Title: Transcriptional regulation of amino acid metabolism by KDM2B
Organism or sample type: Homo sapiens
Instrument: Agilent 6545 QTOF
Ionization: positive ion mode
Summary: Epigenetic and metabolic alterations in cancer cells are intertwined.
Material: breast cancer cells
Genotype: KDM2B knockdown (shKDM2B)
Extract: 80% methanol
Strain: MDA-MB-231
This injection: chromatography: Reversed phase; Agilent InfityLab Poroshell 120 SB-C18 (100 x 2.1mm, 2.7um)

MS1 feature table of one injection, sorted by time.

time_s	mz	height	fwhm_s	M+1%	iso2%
556	562.7001	6.5e5	6	-	-
556	468.7491	1.8e5	5	76	-
556	381.6016	1.1e6	5	-	-
556	313.2086	8.9e5	4	23	-
556	169.0855	2.6e5	10	-	-
556	468.9174	1.9e5	4	-	-
556	304.6957	1.7e5	5	-	-
557	720.3753	1.5e6	4	116	-
557	761.1938	1.5e6	4	36	17
557	562.2986	1.3e6	6	-	-
557	608.3849	1.3e6	4	28	6
557	936.4912	6.4e5	6	84	-
557	562.8998	2.6e5	6	-	-
557	1080.0568	1.6e5	4	107	-
558	103.0755	9.8e5	203	-	-
558	426.1688	8.4e5	4	23	-
558	745.7118	5.5e5	4	122	-
558	398.1378	3.7e5	6	18	-
558	360.2371	1.9e5	10	-	-
558	403.0925	1.6e5	6	-	-
558	130.9874	1.6e5	26	-	-
558	222.2058	3.3e5	5	-	-
559	262.2006	3.3e5	6	-	-
560	642.1891	1.4e6	11	29	10
560	229.1907	2.5e5	8	-	-
561	809.0801	3.6e5	4	135	-
561	155.1174	2.7e5	16	-	-
561	153.1271	1.7e5	7	-	-
561	355.0627	2.8e5	20	21	-
561	360.2007	1.6e5	11	-	-
561	312.1248	1.5e5	6	-	-
562	515.1684	9.3e5	6	28	-
563	262.1645	2.7e5	5	-	-
564	299.1483	5.7e5	5	-	-
564	316.1750	4.3e5	6	16	-
564	344.2057	3.3e5	10	21	-
564	204.1049	1.7e5	5	-	-
565	166.9845	2.5e5	8	-	-
565	167.1065	1.9e5	8	-	-
565	481.1747	3.6e5	5	22	-
565	290.1588	2.4e5	12	-	-
566	321.5974	5.9e5	16	31	-
566	375.0977	4.6e5	5	-	-
566	228.1589	4.3e5	6	-	-
567	169.1332	5.9e5	16	-	-
567	181.0380	4.2e5	165	-	-
567	202.1430	4.0e5	7	17	-
567	247.2009	3.2e5	6	-	-
567	503.2681	2.7e5	4	101	-
567	320.2058	2.4e5	80	-	-
567	438.0529	2.2e5	6	40	-
567	273.2163	1.9e5	5	-	-
567	437.0679	1.7e5	6	-	-
567	216.1590	1.6e5	8	-	-
568	318.1901	5.7e5	20	-	-
568	632.5703	4.0e5	4	51	-
568	632.3185	3.7e5	3	92	-
568	184.1327	2.8e5	7	-	-
568	842.7561	2.7e5	4	119	-
568	636.3174	1.8e5	4	86	-
568	636.5683	2.0e5	5	47	-
570	280.1751	4.7e5	5	-	-
570	245.1377	3.8e5	6	-	-
570	227.1273	2.5e5	13	-	-
570	262.2007	2.4e5	6	-	-
570	316.2113	2.0e5	15	-	-
570	139.1115	1.6e5	20	-	-
570	325.1207	9.1e5	6	17	-
570	366.2010	8.5e5	4	19	-
570	135.0802	7.7e5	6	-	-
570	331.1077	2.1e5	6	-	-
570	605.0651	1.7e5	3	-	-
571	251.1845	2.4e5	11	-	-
572	370.1780	2.6e5	6	-	-
572	335.2214	1.1e6	5	31	-
572	652.4117	4.3e5	4	27	-
572	326.7089	1.6e5	4	-	-
573	295.9408	8.8e5	8	-	-
573	371.1951	1.6e5	4	-	-
573	296.6097	1.5e5	8	-	-
574	180.1588	1.2e6	5	-	-
574	107.0704	4.7e5	5	-	-
574	252.1967	4.1e5	5	-	-
574	285.6003	1.8e5	8	27	-
575	611.2713	7.6e5	4	67	-
575	296.2752	5.1e5	9	-	-
575	443.4081	2.9e5	8	53	-
575	486.1356	2.4e5	4	-	-
576	101.0963	4.0e5	36	-	-
576	285.2652	3.4e5	9	-	-
576	166.9845	2.5e5	8	-	-
576	426.1676	2.3e5	5	25	-
576	619.2705	2.1e5	5	73	-
577	775.4145	6.0e5	4	101	-
577	582.0628	3.5e5	4	40	-
577	581.8131	3.3e5	4	83	-
577	352.1319	2.2e5	4	-	-
577	216.1951	1.8e5	21	-	-
577	375.0968	8.3e5	5	20	-
577	398.1738	5.5e5	4	27	-
577	174.1273	4.3e5	351	-	-
577	346.2217	4.0e5	7	-	-
577	369.1109	3.1e5	6	-	-
577	883.2816	2.6e5	4	-	-
577	161.0957	2.5e5	6	-	-
577	1103.8501	2.3e5	4	-	-
577	711.3859	2.3e5	4	110	-
577	1103.5989	2.3e5	4	85	-
577	438.0530	2.2e5	4	38	-
577	437.0679	2.2e5	5	-	-
577	883.0792	2.1e5	4	-	-
577	292.1746	1.6e5	33	-	-
578	335.1051	5.2e5	6	18	-
580	228.1355	2.2e5	6	-	-
580	773.9270	1.9e5	5	68	-
580	183.0775	1.4e6	6	19	-
580	282.1324	1.1e6	5	16	-
580	237.0751	2.9e5	5	-	-
581	290.1954	3.6e5	17	-	-
581	290.5972	3.2e5	8	52	-
581	440.1474	2.5e5	4	18	-
581	304.2110	1.7e5	4	17	-
582	181.0705	4.6e5	7	-	-
582	262.1644	3.9e5	13	12	-
582	213.1118	3.2e5	10	-	-
582	360.2370	2.6e5	28	24	-
582	876.8809	2.0e5	5	96	-
582	218.1383	1.8e5	6	-	-
582	390.2479	1.7e5	30	-	-
582	868.3678	1.7e5	4	100	-
582	195.0865	4.9e5	16	-	-
584	513.1473	3.5e5	5	32	-
584	111.0805	1.9e5	61	-	-
584	663.1308	1.8e5	4	-	-
586	232.1537	8.4e5	6	11	-
586	169.0854	7.4e5	6	-	-
586	141.0908	4.4e5	9	-	-
586	113.0598	4.2e5	6	-	-
587	236.1852	1.4e6	5	10	-
587	479.2855	9.0e5	4	29	-
587	125.0960	6.6e5	15	9	-
587	204.1228	2.8e5	5	19	-
587	696.4365	1.6e5	5	39	-
587	101.0599	1.2e6	6	-	-
587	357.2348	9.0e5	5	35	-
587	208.1539	8.0e5	5	-	-
587	151.1114	6.3e5	8	-	-
587	258.1695	4.5e5	5	-	-
587	131.1065	3.9e5	4	-	-
587	246.2058	3.2e5	7	14	-
587	303.2269	2.6e5	5	-	-
587	410.1378	1.7e5	4	-	-
588	93.0702	2.2e5	11	-	-
588	186.1486	1.6e5	8	-	-
588	550.3226	1.6e5	4	31	-
589	188.1641	1.6e5	6	-	-
589	107.0857	1.5e5	29	-	-
589	213.1590	1.5e5	6	-	-
589	893.4788	1.3e6	5	102	-
589	358.2696	2.4e5	3	-	-
589	404.2637	2.4e5	24	22	-
590	309.2277	8.2e5	4	17	-
590	174.1850	7.4e5	3	-	-
590	376.2325	4.6e5	22	-	-
590	211.0960	3.2e5	7	-	-
590	256.1535	2.1e5	5	-	-
590	153.1271	2.0e5	18	-	-
592	130.9874	1.6e5	18	-	-
592	262.2369	4.5e5	4	15	-
592	160.0051	3.8e5	28	-	-
592	248.1483	2.6e5	14	-	-
592	348.2012	2.6e5	34	-	-
593	215.1273	4.3e5	12	-	-
593	134.9961	4.1e5	145	-	-
594	260.1848	5.7e5	11	12	-
594	555.2862	5.3e5	4	24	-
594	229.1429	2.3e5	6	-	-
594	485.3079	2.3e5	4	76	-
594	276.1796	3.7e5	15	-	-
594	727.4578	1.6e5	5	88	-
595	195.1009	1.7e5	4	-	-
596	217.1427	8.8e5	7	13	-
596	189.1115	5.6e5	7	-	-
597	868.1383	7.4e5	5	158	-
597	203.1272	4.6e5	7	-	-
597	183.1011	1.7e5	55	-	-
597	234.1695	1.6e5	6	-	-
597	296.0830	8.3e5	5	13	-
597	486.0058	3.3e5	6	32	-
597	454.9875	1.9e5	6	-	-
598	400.1205	1.5e6	6	24	-
598	377.0440	1.3e6	6	19	6
598	243.0867	6.8e5	5	15	-
598	290.1588	3.1e5	10	16	-
600	136.0213	2.6e5	4	-	-
600	304.1745	1.8e5	23	-	-
601	379.2477	5.8e5	5	41	-
601	552.2891	1.4e6	5	91	-
602	827.9299	2.9e5	4	102	-
604	213.1479	2.2e5	17	-	-
